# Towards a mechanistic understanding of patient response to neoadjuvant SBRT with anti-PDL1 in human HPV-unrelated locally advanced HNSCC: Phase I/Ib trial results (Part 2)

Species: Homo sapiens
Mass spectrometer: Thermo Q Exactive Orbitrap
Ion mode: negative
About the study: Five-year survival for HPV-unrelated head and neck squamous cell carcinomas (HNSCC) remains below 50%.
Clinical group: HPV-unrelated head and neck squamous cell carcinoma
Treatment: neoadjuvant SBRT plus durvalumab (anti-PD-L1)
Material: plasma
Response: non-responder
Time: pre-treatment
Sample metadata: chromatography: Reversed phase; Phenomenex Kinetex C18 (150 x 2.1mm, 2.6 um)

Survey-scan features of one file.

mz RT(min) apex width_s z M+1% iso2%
154.086 4.45 5.4e3 27 - - -
269.212 4.45 5.0e3 3 - - -
142.974 4.47 6.1e3 12 - - -
128.009 4.47 5.0e3 7 - - -
138.055 4.47 4.9e3 6 - - -
186.077 4.48 5.6e3 4 - - -
213.149 4.48 5.3e3 10 - - -
129.016 4.49 7.3e3 17 - - -
174.040 4.49 5.0e3 7 - - -
131.045 4.49 1.1e4 5 - - -
232.978 4.49 5.9e3 6 - - -
190.072 4.49 4.4e3 4 - - -
106.003 4.50 6.5e3 9 - - -
173.008 4.50 4.2e3 3 - - -
164.082 4.52 7.3e3 7 - - -
143.035 4.52 6.8e3 4 - - -
121.059 4.52 6.2e3 10 - - -
106.048 4.52 5.8e3 5 - - -
163.050 4.52 5.4e3 4 - - -
195.051 4.52 5.3e3 8 - - -
148.039 4.52 5.0e3 4 - - -
96.976 4.53 2.3e4 4 - - -
144.044 4.53 6.7e3 3 - - -
86.006 4.53 6.3e3 11 - - -
142.061 4.53 6.2e3 10 - - -
212.849 4.53 6.0e3 11 - - -
183.015 4.53 5.7e3 23 - - -
239.077 4.53 5.6e3 5 - - -
139.075 4.53 5.5e3 22 - - -
177.859 4.53 5.5e3 10 - - -
122.966 4.53 5.2e3 7 - - -
143.007 4.53 5.1e3 7 - - -
130.086 4.53 7.0e3 25 - - -
150.001 4.53 6.2e3 9 - - -
102.063 4.53 5.1e3 14 - - -
83.049 4.53 4.5e3 4 - - -
131.035 4.55 1.8e4 10 - - -
202.902 4.55 4.9e3 6 - - -
153.041 4.55 4.0e3 6 - - -
161.912 4.56 6.9e3 18 - - -
123.007 4.56 6.4e3 27 - - -
365.003 4.56 5.5e3 3 - - -
105.029 4.56 5.4e3 7 - - -
157.024 4.56 5.2e3 7 - - -
141.984 4.56 5.0e3 13 - - -
121.014 4.57 5.9e3 38 - - -
167.020 4.57 4.9e3 6 - - -
131.045 4.57 1.2e4 16 - - -
156.997 4.57 6.0e3 3 - - -
110.071 4.57 6.0e3 10 - - -
190.928 4.57 6.0e3 20 - - -
144.065 4.57 5.1e3 3 - - -
107.037 4.57 4.7e3 2 - - -
130.956 4.57 4.4e3 6 - - -
143.035 4.58 7.1e3 9 - - -
124.058 4.58 5.3e3 18 - - -
238.833 4.58 4.4e3 5 - - -
117.019 4.59 7.7e3 6 - - -
106.016 4.59 7.6e3 14 - - -
166.025 4.59 6.9e3 36 - - -
93.019 4.59 6.6e3 9 - - -
102.008 4.59 5.9e3 9 - - -
133.014 4.59 4.9e3 8 - - -
83.995 4.59 4.3e3 5 - - -
207.105 4.60 5.4e3 4 - - -
184.072 4.60 4.3e3 3 - - -
144.044 4.61 7.3e3 5 - - -
118.028 4.61 6.3e3 28 - - -
155.081 4.61 5.2e3 13 - - -
105.029 4.61 4.6e3 3 - - -
189.041 4.61 4.3e3 9 - - -
158.071 4.61 4.1e3 3 - - -
118.925 4.62 3.7e4 2 - - -
118.941 4.62 6.5e3 8 - - -
122.974 4.62 5.9e3 4 - - -
136.990 4.62 5.3e3 8 - - -
346.055 4.62 5.1e3 6 - - -
109.022 4.62 5.0e3 4 - - -
165.029 4.62 4.6e3 5 - - -
221.067 4.62 4.6e3 4 - - -
110.968 4.62 4.5e3 6 - - -
142.995 4.62 4.1e3 7 - - -
118.925 4.66 3.9e4 8 - - -
145.097 4.66 6.9e3 4 - - -
138.055 4.66 4.7e3 11 - - -
174.040 4.66 4.5e3 8 - - -
134.023 4.66 4.4e3 3 - - -
217.072 4.66 4.0e3 8 - - -
150.055 4.66 4.0e3 3 - - -
158.089 4.67 5.6e3 8 - - -
86.006 4.67 4.9e3 6 - - -
133.998 4.67 4.2e3 4 - - -
154.935 4.68 5.3e3 4 - - -
138.038 4.68 4.5e3 8 - - -
221.957 4.68 3.4e3 5 - - -
156.029 4.69 5.4e3 7 - - -
153.041 4.69 4.8e3 15 - - -
190.928 4.70 5.2e3 16 - - -
163.050 4.70 4.5e3 4 - - -
178.962 4.71 6.4e3 5 - - -
